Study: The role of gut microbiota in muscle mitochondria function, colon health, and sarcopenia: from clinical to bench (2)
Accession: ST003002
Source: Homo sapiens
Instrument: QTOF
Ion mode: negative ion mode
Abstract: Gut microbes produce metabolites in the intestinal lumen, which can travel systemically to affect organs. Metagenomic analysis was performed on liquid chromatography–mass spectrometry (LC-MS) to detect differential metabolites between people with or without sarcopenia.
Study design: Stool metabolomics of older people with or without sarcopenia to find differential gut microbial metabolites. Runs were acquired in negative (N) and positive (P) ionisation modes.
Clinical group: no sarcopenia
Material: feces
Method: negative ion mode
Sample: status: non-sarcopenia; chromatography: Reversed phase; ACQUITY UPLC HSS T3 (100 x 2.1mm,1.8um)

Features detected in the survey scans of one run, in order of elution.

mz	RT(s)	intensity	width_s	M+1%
289.192	319	5.3e2	2	-
589.220	319	3.0e2	2	-
399.201	319	2.9e2	3	-
421.258	320	1.2e3	3	-
385.222	320	5.3e2	27	-
457.237	320	3.9e2	4	-
256.821	320	2.8e2	5	-
310.024	320	1.5e3	5	-
477.248	320	8.6e2	3	-
285.035	320	7.2e2	3	-
309.901	321	1.7e3	3	-
311.899	321	1.6e3	3	-
207.020	321	1.4e3	4	-
105.071	321	1.3e3	3	-
400.071	321	1.2e3	3	-
526.111	321	6.0e2	3	-
387.200	321	5.6e2	5	-
267.960	321	4.7e2	2	-
297.983	321	3.1e2	13	-
313.165	321	1.1e3	6	-
487.142	321	1.1e3	3	-
657.347	321	1.0e3	3	-
312.999	321	7.2e2	4	-
381.119	321	5.7e2	3	-
209.016	321	5.4e2	3	-
313.896	321	5.4e2	2	-
285.979	321	5.1e2	3	-
243.160	321	4.4e2	22	-
191.049	321	4.3e2	2	-
373.052	321	4.2e2	3	-
327.217	321	3.0e2	2	-
517.244	321	2.8e2	2	-
307.050	322	1.2e3	5	-
269.010	322	7.5e2	4	-
331.138	322	5.4e2	3	-
673.342	322	4.5e2	14	-
153.869	322	3.9e2	9	-
271.155	322	3.2e2	3	-
547.327	322	1.1e3	3	37
271.060	322	1.0e3	5	-
583.304	322	8.0e2	3	41
397.940	322	5.8e2	3	-
399.937	322	4.3e2	2	-
299.185	322	3.1e2	15	-
381.227	323	1.4e3	4	-
336.072	323	5.7e2	5	-
433.917	323	4.1e2	3	-
283.005	323	3.9e2	4	-
463.268	323	3.1e2	4	-
435.914	323	5.5e2	3	-
655.332	323	4.8e2	4	-
656.331	323	3.4e2	2	-
158.847	323	3.1e2	7	-
528.280	324	1.2e3	3	-
501.259	324	6.4e2	3	-
652.229	324	3.7e2	2	-
369.174	325	1.1e3	4	-
241.144	325	4.1e2	20	-
365.194	325	3.9e2	3	-
217.850	325	3.2e2	6	-
593.248	325	6.9e2	3	-
395.243	325	3.7e2	14	-
467.275	325	2.4e2	4	-
443.257	326	7.3e2	4	-
427.232	326	6.7e2	41	-
463.175	326	6.4e2	3	-
625.238	326	4.9e2	3	-
605.228	326	3.9e2	3	-
658.259	326	3.4e2	3	-
401.254	326	3.3e2	5	-
381.191	326	4.5e2	21	-
327.087	327	1.1e3	3	-
526.170	327	7.3e2	3	-
243.899	327	3.5e2	7	-
371.188	327	3.3e2	4	-
201.025	327	2.9e2	5	-
197.903	328	3.4e2	10	-
675.303	328	3.4e2	2	-
363.942	328	2.8e2	7	-
515.267	328	5.9e2	2	-
296.114	329	1.6e3	4	21
430.225	329	4.0e2	2	-
222.830	329	4.5e2	24	-
259.155	329	4.3e2	4	-
411.970	329	3.8e2	2	-
425.216	329	3.4e2	18	-
224.827	329	2.9e2	3	-
429.157	329	2.7e2	3	-
463.269	329	2.6e2	4	-
507.295	330	7.7e2	3	-
319.165	330	8.4e2	6	-
176.837	330	6.8e2	28	-
369.187	330	4.5e2	6	-
241.144	330	3.1e2	13	-
119.948	330	2.8e2	3	-
607.311	331	1.0e3	3	-
373.093	331	1.0e3	3	-
343.160	331	9.7e2	2	-
409.186	331	3.2e2	4	-
174.997	331	1.5e3	3	-
321.181	331	1.4e3	3	-
259.182	331	1.2e3	3	-
384.177	331	9.4e2	3	-
357.157	331	7.4e2	2	-
368.181	331	6.7e2	3	-
215.129	331	5.8e2	3	-
413.165	331	4.5e2	2	-
313.108	331	4.2e2	3	-
253.108	331	2.8e2	2	-
405.263	332	1.6e3	5	24
225.112	332	1.0e3	4	-
181.123	332	4.2e2	4	-
609.326	332	3.7e2	10	-
399.238	332	3.2e2	11	-
371.196	332	3.1e2	2	-
637.321	332	2.9e2	2	-
755.328	332	7.0e2	2	-
502.133	332	3.3e2	2	-
431.173	332	3.1e2	4	-
439.139	333	1.6e3	4	32
441.242	333	6.0e2	7	-
567.072	333	4.8e2	2	-
393.186	333	4.3e2	8	-
201.802	333	7.6e2	152	-
599.205	333	4.0e2	2	-
359.105	333	3.1e2	3	-
575.997	334	1.7e3	3	28
574.000	334	1.5e3	4	31
164.836	334	1.2e3	112	-
371.105	334	5.2e2	2	-
615.968	334	4.5e2	3	-
193.815	334	4.1e2	29	-
138.019	334	2.9e2	3	-
647.319	334	2.9e2	3	-
611.342	335	8.7e2	6	33
677.292	335	5.1e2	4	-
769.333	335	8.9e2	2	-
325.165	335	5.5e2	5	-
307.166	335	4.1e2	2	-
674.339	335	3.8e2	5	-
383.206	336	6.9e2	19	-
273.076	336	4.4e2	3	-
482.029	336	1.1e3	3	-
480.032	336	1.0e3	3	-
657.347	336	5.5e2	3	-
673.342	336	4.4e2	3	-
404.168	336	3.7e2	2	-
377.149	336	3.6e2	2	-
484.026	336	3.5e2	2	-
78.959	336	3.1e2	10	-
371.189	337	1.7e3	4	22
335.196	337	5.2e2	2	-
401.195	337	5.2e2	3	-
220.846	337	2.8e2	2	-
591.233	337	7.5e2	3	-
197.118	337	5.9e2	4	-
457.278	337	3.0e2	2	-
315.180	338	9.9e2	3	-
357.190	338	3.8e2	5	-
173.013	338	3.3e2	13	-
243.160	338	3.2e2	7	-
170.997	338	1.1e3	4	-
409.222	338	6.0e2	30	-
477.249	338	3.8e2	2	-
341.196	338	3.8e2	13	-
367.210	339	6.5e2	6	-
470.093	339	5.6e2	3	-
434.116	339	3.9e2	2	-
430.224	339	3.5e2	3	-
327.217	339	9.5e2	6	-
487.236	339	9.4e2	4	44
408.223	339	7.9e2	3	-
443.203	339	3.8e2	2	-
172.994	339	3.6e2	2	-
431.902	340	8.7e2	4	-
466.264	340	8.5e2	5	-
433.898	340	8.2e2	3	-
420.165	340	5.6e2	3	-
439.244	340	4.5e2	5	-
119.037	340	3.0e2	7	-
311.185	340	2.8e2	9	-
375.180	340	5.2e2	3	-
528.340	340	4.2e2	3	-
158.847	341	3.5e2	10	-
203.832	341	3.3e2	13	-
299.186	341	3.2e2	4	-
423.273	341	6.4e2	3	-
467.268	341	3.5e2	11	-
259.816	342	1.0e3	42	-
201.834	342	6.4e2	42	-
589.233	342	6.2e2	4	-
220.846	342	3.7e2	3	-
170.885	342	2.9e2	2	-
395.199	342	9.5e2	5	-
127.113	342	8.4e2	17	-
433.189	342	6.8e2	5	-
677.294	342	5.2e2	8	-
423.238	342	4.0e2	13	-
291.171	342	3.9e2	2	-
481.213	342	3.9e2	3	-
